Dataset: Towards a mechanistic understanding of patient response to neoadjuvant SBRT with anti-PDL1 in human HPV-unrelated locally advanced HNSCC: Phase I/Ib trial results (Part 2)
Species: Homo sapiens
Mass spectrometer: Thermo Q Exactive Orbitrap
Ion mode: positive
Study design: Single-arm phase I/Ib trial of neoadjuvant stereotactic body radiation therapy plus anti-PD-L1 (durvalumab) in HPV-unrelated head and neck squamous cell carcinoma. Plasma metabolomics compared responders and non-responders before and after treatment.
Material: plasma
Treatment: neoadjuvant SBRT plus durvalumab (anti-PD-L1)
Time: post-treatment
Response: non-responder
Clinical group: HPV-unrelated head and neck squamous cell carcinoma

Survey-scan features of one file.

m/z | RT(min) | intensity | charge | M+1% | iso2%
279.159 | 1.58 | 6.3e5 | - | - | -
149.023 | 1.59 | 6.7e5 | - | - | -
102.128 | 1.68 | 1.5e6 | 1 | 7 | -
194.118 | 1.68 | 8.3e5 | - | - | -
158.961 | 1.68 | 6.9e5 | - | - | -
99.512 | 1.69 | 1.2e6 | 1 | 12 | -
100.510 | 1.69 | 5.0e5 | - | - | -
199.988 | 1.70 | 4.6e5 | - | - | -
366.112 | 1.71 | 2.4e6 | 1 | 16 | 4
349.085 | 1.71 | 8.9e5 | 1 | 16 | -
115.964 | 1.71 | 6.3e5 | - | - | -
123.964 | 1.72 | 6.8e5 | - | - | -
144.982 | 1.72 | 4.6e7 | 1 | 4 | 45
185.128 | 1.72 | 8.1e6 | 1 | 8 | -
103.955 | 1.72 | 1.6e6 | - | - | -
121.966 | 1.72 | 1.5e6 | - | - | -
232.154 | 1.72 | 1.1e6 | - | - | -
126.091 | 1.72 | 7.5e5 | - | - | -
105.954 | 1.72 | 7.4e5 | - | - | -
154.123 | 1.73 | 2.0e7 | 1 | 8 | -
146.060 | 1.73 | 1.7e6 | - | - | -
159.092 | 1.73 | 9.8e5 | - | - | -
407.220 | 1.73 | 9.7e5 | - | - | -
144.081 | 1.73 | 9.2e5 | - | - | -
239.148 | 1.73 | 8.1e5 | - | - | -
186.981 | 1.73 | 8.0e5 | - | - | -
155.107 | 1.73 | 7.3e5 | - | - | -
253.128 | 1.73 | 6.6e5 | - | - | -
132.081 | 1.73 | 6.5e5 | - | - | -
270.154 | 1.73 | 5.9e5 | - | - | -
118.065 | 1.73 | 5.8e5 | - | - | -
227.079 | 1.73 | 5.8e5 | - | - | -
170.118 | 1.73 | 5.1e5 | - | - | -
172.133 | 1.73 | 1.4e8 | 1 | 10 | -
188.070 | 1.73 | 3.7e7 | 1 | 12 | -
205.097 | 1.73 | 3.0e7 | 1 | 11 | -
181.072 | 1.73 | 4.0e6 | 1 | 7 | -
100.011 | 1.73 | 2.4e6 | - | - | -
137.096 | 1.73 | 1.9e6 | - | - | -
318.191 | 1.73 | 1.2e6 | - | - | -
175.955 | 1.73 | 7.7e5 | - | - | -
261.144 | 1.73 | 7.4e5 | - | - | -
174.957 | 1.73 | 6.7e5 | - | - | -
283.175 | 1.73 | 5.7e5 | - | - | -
608.312 | 1.73 | 5.6e5 | - | - | -
119.086 | 1.73 | 5.2e5 | - | - | -
265.203 | 1.74 | 3.3e7 | 2 | 36 | -
246.170 | 1.74 | 7.8e6 | - | - | -
139.988 | 1.74 | 4.1e6 | 1 | 4 | 33
344.228 | 1.74 | 4.0e6 | 1 | 13 | -
185.983 | 1.74 | 3.6e6 | 1 | 4 | -
529.399 | 1.74 | 3.4e6 | - | - | -
157.988 | 1.74 | 2.9e6 | 1 | 4 | -
140.986 | 1.74 | 2.4e6 | 1 | 5 | 6
152.071 | 1.74 | 2.1e6 | 1 | 8 | -
314.180 | 1.74 | 2.1e6 | 1 | 15 | -
184.985 | 1.74 | 2.0e6 | - | - | -
154.990 | 1.74 | 1.8e6 | 1 | 4 | -
232.064 | 1.74 | 1.4e6 | - | - | -
182.985 | 1.74 | 1.3e6 | - | - | -
300.201 | 1.74 | 1.0e6 | - | - | -
216.981 | 1.74 | 8.8e5 | - | - | -
333.115 | 1.74 | 8.7e5 | - | - | -
167.998 | 1.74 | 7.6e5 | - | - | -
316.154 | 1.74 | 7.2e5 | - | - | -
439.166 | 1.74 | 6.4e5 | - | - | -
297.154 | 1.74 | 6.1e5 | - | - | -
195.993 | 1.74 | 5.5e5 | - | - | -
327.201 | 1.74 | 5.1e5 | - | - | -
478.206 | 1.74 | 4.7e5 | - | - | -
332.140 | 1.74 | 2.3e7 | 1 | 17 | 1
388.253 | 1.74 | 4.0e6 | 1 | 17 | -
358.207 | 1.74 | 3.6e6 | 1 | 16 | -
372.186 | 1.74 | 2.5e6 | 1 | 16 | -
328.160 | 1.74 | 1.7e6 | - | - | -
200.074 | 1.74 | 1.5e6 | - | - | -
247.144 | 1.74 | 1.4e6 | - | - | -
227.175 | 1.74 | 9.1e5 | - | - | -
377.141 | 1.74 | 6.8e5 | - | - | -
506.168 | 1.74 | 5.3e5 | - | - | -
441.181 | 1.75 | 1.1e7 | 1 | 20 | 34
207.149 | 1.75 | 1.1e7 | 1 | 11 | -
402.233 | 1.75 | 2.4e6 | 1 | 17 | -
432.280 | 1.75 | 1.6e6 | - | - | -
224.083 | 1.75 | 1.6e6 | - | - | -
427.166 | 1.75 | 1.1e6 | - | - | -
238.099 | 1.76 | 3.6e6 | - | - | -
416.212 | 1.76 | 1.4e6 | - | - | -
476.306 | 1.76 | 1.1e6 | - | - | -
446.259 | 1.76 | 1.1e6 | - | - | -
240.096 | 1.76 | 1.1e6 | - | - | -
601.218 | 1.76 | 9.7e5 | - | - | -
235.180 | 1.76 | 1.0e8 | 1 | 15 | 1
80.049 | 1.76 | 4.9e6 | 1 | 6 | -
82.065 | 1.76 | 2.4e6 | - | - | -
86.096 | 1.76 | 1.3e6 | - | - | -
490.285 | 1.76 | 7.4e5 | - | - | -
423.171 | 1.76 | 6.3e5 | - | - | -
241.203 | 1.76 | 5.9e5 | - | - | -
79.042 | 1.76 | 5.7e5 | - | - | -
460.238 | 1.76 | 5.5e5 | - | - | -
520.332 | 1.76 | 5.4e5 | - | - | -
425.186 | 1.77 | 1.4e8 | 1 | 21 | 37
195.087 | 1.77 | 7.2e6 | 1 | 8 | -
265.118 | 1.77 | 2.9e6 | 1 | 17 | -
126.127 | 1.77 | 2.6e6 | - | - | -
411.171 | 1.77 | 1.5e6 | 1 | 19 | 36
429.179 | 1.77 | 1.4e6 | - | - | -
126.125 | 1.77 | 8.7e5 | - | - | -
447.168 | 1.77 | 8.3e5 | - | - | -
304.211 | 1.77 | 6.4e5 | - | - | -
114.091 | 1.77 | 6.2e5 | - | - | -
91.006 | 1.77 | 5.4e5 | - | - | -
340.259 | 1.77 | 4.8e5 | - | - | -
505.152 | 1.77 | 1.5e6 | 1 | 22 | 35
243.134 | 1.77 | 9.4e5 | - | - | -
138.055 | 1.77 | 6.8e5 | - | - | -
251.175 | 1.78 | 1.0e6 | - | - | -
84.081 | 1.78 | 5.2e7 | 1 | 6 | -
170.118 | 1.78 | 4.7e5 | - | - | -
404.191 | 1.79 | 2.9e6 | 1 | 21 | -
180.065 | 1.79 | 2.3e6 | - | - | -
218.211 | 1.79 | 1.5e6 | - | - | -
105.033 | 1.79 | 1.0e6 | - | - | -
118.065 | 1.79 | 7.5e5 | - | - | -
455.160 | 1.79 | 6.7e5 | - | - | -
369.154 | 1.79 | 5.7e5 | - | - | -
286.201 | 1.79 | 3.1e6 | 1 | 14 | -
314.141 | 1.79 | 2.3e6 | 1 | 14 | -
257.149 | 1.80 | 1.3e6 | - | - | -
310.201 | 1.81 | 3.2e6 | 1 | 18 | -
118.086 | 1.81 | 1.4e6 | - | - | -
135.084 | 1.81 | 1.4e6 | 1 | 8 | -
167.085 | 1.81 | 7.4e5 | - | - | -
332.243 | 1.81 | 6.9e5 | - | - | -
344.137 | 1.81 | 5.1e5 | - | - | -
288.216 | 1.82 | 1.9e6 | - | - | -
201.102 | 1.82 | 1.9e7 | 1 | 11 | -
229.097 | 1.82 | 1.0e7 | 1 | 15 | -
269.089 | 1.82 | 8.5e6 | 1 | 13 | -
493.207 | 1.82 | 4.4e6 | 1 | 27 | -
172.133 | 1.82 | 2.3e6 | 1 | 9 | -
132.081 | 1.82 | 1.7e6 | - | - | -
515.189 | 1.82 | 1.2e6 | 1 | 30 | -
170.060 | 1.82 | 9.9e5 | - | - | -
144.081 | 1.82 | 6.2e5 | - | - | -
247.107 | 1.83 | 1.4e8 | 1 | 14 | 1
188.070 | 1.83 | 1.6e7 | 1 | 10 | -
159.092 | 1.83 | 1.1e7 | 1 | 10 | -
205.097 | 1.83 | 8.5e6 | 1 | 11 | -
130.065 | 1.83 | 4.9e6 | 1 | 9 | -
177.127 | 1.83 | 4.4e6 | 1 | 12 | -
388.196 | 1.83 | 3.4e6 | 1 | 20 | 4
292.165 | 1.83 | 2.9e6 | 1 | 17 | -
371.170 | 1.83 | 1.8e6 | 1 | 20 | -
353.159 | 1.83 | 1.3e6 | 1 | 20 | -
149.096 | 1.83 | 1.1e6 | 1 | 13 | 8
187.086 | 1.83 | 1.1e6 | - | - | -
146.060 | 1.83 | 1.1e6 | - | - | -
393.151 | 1.83 | 8.3e5 | 1 | 24 | -
248.105 | 1.83 | 7.7e5 | - | - | -
344.053 | 1.83 | 7.5e5 | - | - | -
345.051 | 1.83 | 6.7e5 | - | - | -
300.064 | 1.83 | 5.4e5 | - | - | -
335.148 | 1.83 | 5.4e5 | 1 | 23 | -
312.216 | 1.83 | 5.3e5 | - | - | -
195.138 | 1.83 | 4.8e5 | - | - | -
366.071 | 1.83 | 1.9e6 | 1 | 18 | -
199.015 | 1.83 | 1.4e6 | 1 | 7 | -
368.087 | 1.84 | 4.7e6 | 1 | 15 | -
354.071 | 1.84 | 9.5e5 | 1 | 15 | -
103.955 | 1.84 | 5.7e5 | - | - | -
213.196 | 1.84 | 1.5e6 | 1 | 14 | -
246.242 | 1.84 | 1.3e6 | 1 | 17 | -
384.082 | 1.85 | 8.8e7 | 1 | 18 | 4
200.037 | 1.85 | 6.5e6 | 1 | 7 | 4
138.055 | 1.85 | 2.9e6 | 1 | 6 | -
314.232 | 1.85 | 2.0e6 | 1 | 19 | -
406.064 | 1.85 | 1.6e6 | 1 | 15 | -
585.270 | 1.85 | 1.3e6 | 1 | 36 | 7
153.078 | 1.85 | 6.3e5 | - | - | -
789.139 | 1.85 | 6.3e5 | - | - | -
767.157 | 1.85 | 5.9e5 | - | - | -
137.132 | 1.85 | 5.4e5 | 1 | 11 | -
111.519 | 1.85 | 7.9e6 | 1 | 4 | -
112.018 | 1.85 | 4.2e6 | - | - | -
110.020 | 1.85 | 3.0e6 | - | - | -
439.166 | 1.85 | 2.8e6 | 1 | 21 | 31
111.020 | 1.86 | 1.0e7 | 1 | 6 | 5
156.991 | 1.86 | 2.5e6 | 1 | 4 | 35
131.533 | 1.86 | 2.1e6 | - | - | -
466.177 | 1.86 | 8.5e5 | 1 | 23 | 33
132.531 | 1.86 | 8.4e5 | - | - | -
84.057 | 1.86 | 8.3e5 | - | - | -
109.522 | 1.86 | 6.7e5 | - | - | -
90.507 | 1.86 | 6.3e5 | 1 | 8 | -
181.014 | 1.86 | 1.2e6 | - | - | -
328.248 | 1.86 | 7.7e5 | - | - | -
215.983 | 1.86 | 6.2e5 | - | - | -
223.988 | 1.86 | 6.0e5 | - | - | -
